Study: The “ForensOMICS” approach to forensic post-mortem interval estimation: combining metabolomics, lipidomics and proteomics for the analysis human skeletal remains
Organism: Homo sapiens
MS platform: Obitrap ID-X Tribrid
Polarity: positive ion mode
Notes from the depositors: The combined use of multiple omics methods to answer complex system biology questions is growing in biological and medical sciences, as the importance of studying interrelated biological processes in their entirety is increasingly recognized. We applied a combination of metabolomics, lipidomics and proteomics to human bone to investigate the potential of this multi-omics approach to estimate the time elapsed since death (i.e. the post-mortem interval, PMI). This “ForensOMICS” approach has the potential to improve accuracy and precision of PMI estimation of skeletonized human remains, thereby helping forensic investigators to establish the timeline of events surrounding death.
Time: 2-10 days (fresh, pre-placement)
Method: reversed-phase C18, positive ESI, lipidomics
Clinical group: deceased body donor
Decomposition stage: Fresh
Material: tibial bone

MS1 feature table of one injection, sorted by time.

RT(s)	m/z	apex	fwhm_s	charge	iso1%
628	754.4763	5.9e5	11	-	-
628	968.6702	5.3e5	14	-	-
628	1008.7421	2.5e6	8	-	-
628	1125.8290	2.3e6	7	1	35
628	1096.7949	2.1e6	12	-	-
628	924.1416	2.0e6	6	2	60
628	744.6551	2.0e6	3	1	43
628	1184.8471	1.8e6	7	-	-
628	731.4605	1.6e6	11	-	-
628	797.4995	1.6e6	3	-	-
628	831.7361	1.6e6	7	-	-
628	1141.8239	1.6e6	3	1	40
628	573.4892	1.4e6	12	1	48
628	709.9487	1.4e6	9	-	-
628	775.9879	1.4e6	9	-	-
628	887.6112	1.3e6	11	2	108
628	819.5126	1.3e6	3	2	67
628	931.6380	1.2e6	3	-	-
628	921.6921	1.1e6	14	-	-
628	523.4735	1.0e6	7	-	-
628	739.6637	1.0e6	10	-	-
628	990.1793	9.3e5	3	-	-
628	881.1188	9.1e5	4	-	-
628	988.8563	8.6e5	12	1	61
628	975.8443	8.4e5	5	-	-
628	841.5253	7.8e5	9	2	115
628	903.1315	7.4e5	9	-	-
628	953.6491	7.4e5	4	-	-
628	968.8476	7.4e5	13	-	-
628	727.5291	7.1e5	6	-	-
628	863.5381	6.6e5	17	-	-
628	776.5744	6.6e5	28	-	-
628	950.7272	6.5e5	15	-	-
628	984.8334	6.2e5	17	-	-
628	776.4895	6.1e5	12	-	-
628	815.5806	5.7e5	10	-	-
628	814.7139	5.6e5	3	-	-
628	745.5884	5.6e5	37	-	-
629	1081.8033	2.2e6	3	-	-
629	1052.7685	2.1e6	3	-	-
629	800.5621	1.8e6	7	-	-
629	995.8695	1.5e6	11	-	-
629	846.7569	1.3e6	6	1	67
629	858.7564	9.5e5	10	-	-
629	509.7003	8.8e5	21	-	-
629	999.8255	5.7e5	12	-	-
629	552.4847	5.6e5	24	-	-
629	840.7300	2.5e6	6	-	-
629	672.6281	2.0e6	5	-	-
629	868.7602	1.6e6	8	-	-
629	875.7550	1.0e6	19	-	-
629	921.8284	7.6e5	8	-	-
631	872.7737	2.2e6	7	1	77
631	841.7329	1.3e6	5	1	41
631	869.7649	9.4e5	8	-	-
631	673.6312	8.5e5	5	-	-
631	504.3688	8.1e5	6	-	-
631	996.8737	7.7e5	10	-	-
631	798.5019	5.9e5	9	-	-
631	647.5778	1.9e6	5	1	53
631	902.6302	1.4e6	12	-	-
631	625.7306	6.9e5	6	-	-
631	599.5050	6.4e5	14	-	-
631	577.3685	5.8e5	4	-	-
632	867.7479	1.2e6	4	-	-
632	664.6045	9.3e5	6	1	55
632	637.1162	8.1e5	4	-	-
632	510.0347	7.9e5	10	-	-
632	859.1056	7.9e5	9	-	-
633	868.7095	1.7e6	11	-	-
633	948.8242	1.5e6	22	1	69
633	844.5886	1.2e6	4	-	-
633	727.6250	1.1e6	5	1	48
633	967.6659	1.0e6	10	-	-
633	898.7905	9.2e5	3	1	76
633	923.8113	8.1e5	10	-	-
633	741.6016	6.4e5	7	-	-
633	954.1522	6.2e5	8	-	-
633	901.7702	6.0e5	4	-	-
633	685.5646	5.5e5	13	-	-
633	496.3862	7.2e5	56	-	-
633	554.3947	5.8e5	10	-	-
633	564.3604	5.3e5	16	-	-
634	1054.2985	1.4e6	4	1	81
634	687.5703	8.9e5	6	1	55
634	989.6794	6.8e5	5	1	87
634	612.7625	6.6e5	9	-	-
634	981.8218	6.4e5	12	1	79
634	920.7906	2.4e6	9	1	79
634	896.7858	8.1e5	9	-	-
635	841.6903	1.2e6	8	1	54
635	767.6172	6.0e5	5	-	-
635	863.5389	5.4e5	6	-	-
635	583.7461	6.9e5	6	-	-
636	790.6918	1.3e6	10	1	63
636	967.8111	6.3e5	5	-	-
636	514.3926	5.3e5	8	-	-
637	568.7359	9.6e5	6	3	57
637	608.0995	7.6e5	4	-	-
637	519.7130	6.2e5	11	3	63
